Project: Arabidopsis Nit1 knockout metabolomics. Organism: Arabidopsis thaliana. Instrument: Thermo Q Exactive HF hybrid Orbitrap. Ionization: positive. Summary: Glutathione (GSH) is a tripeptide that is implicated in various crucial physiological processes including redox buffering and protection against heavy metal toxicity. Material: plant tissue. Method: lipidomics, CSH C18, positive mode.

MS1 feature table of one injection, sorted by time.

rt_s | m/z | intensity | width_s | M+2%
208 | 416.374 | 1.6e6 | 2 | -
208 | 301.141 | 9.7e5 | 3 | -
208 | 787.497 | 6.3e5 | 2 | -
208 | 458.421 | 6.0e5 | 2 | -
208 | 259.191 | 4.0e5 | 1 | -
209 | 217.089 | 8.7e5 | 36 | -
209 | 883.464 | 5.9e5 | 2 | -
209 | 798.564 | 2.0e6 | 9 | -
209 | 214.080 | 1.4e6 | 5 | -
209 | 214.078 | 1.4e6 | 34 | -
209 | 219.048 | 7.1e5 | 54 | -
209 | 614.493 | 6.3e5 | 2 | -
210 | 855.504 | 4.0e6 | 2 | -
210 | 861.481 | 3.5e6 | 3 | 15
210 | 782.542 | 2.1e6 | 2 | -
210 | 712.492 | 1.9e6 | 2 | -
210 | 754.503 | 1.4e6 | 3 | -
210 | 762.517 | 1.2e6 | 2 | -
210 | 884.556 | 1.1e6 | 2 | -
210 | 214.127 | 1.0e6 | 2 | -
210 | 814.561 | 8.0e5 | 3 | -
210 | 730.502 | 7.3e5 | 2 | -
210 | 214.134 | 6.7e5 | 2 | -
210 | 613.483 | 6.6e5 | 2 | -
210 | 403.771 | 5.3e5 | 5 | -
210 | 836.588 | 4.8e5 | 2 | -
210 | 214.378 | 4.6e5 | 2 | -
210 | 780.520 | 4.5e5 | 3 | -
210 | 611.468 | 3.4e5 | 2 | -
210 | 796.550 | 3.9e6 | 3 | -
210 | 848.581 | 1.2e6 | 6 | -
210 | 822.566 | 1.0e6 | 3 | -
210 | 746.497 | 8.7e5 | 2 | -
210 | 850.595 | 5.9e5 | 3 | -
210 | 527.404 | 5.8e5 | 2 | -
210 | 181.122 | 5.0e5 | 3 | -
210 | 447.327 | 5.0e5 | 2 | -
210 | 461.399 | 4.8e5 | 2 | -
210 | 746.534 | 4.5e5 | 2 | -
211 | 774.565 | 2.1e6 | 2 | 9
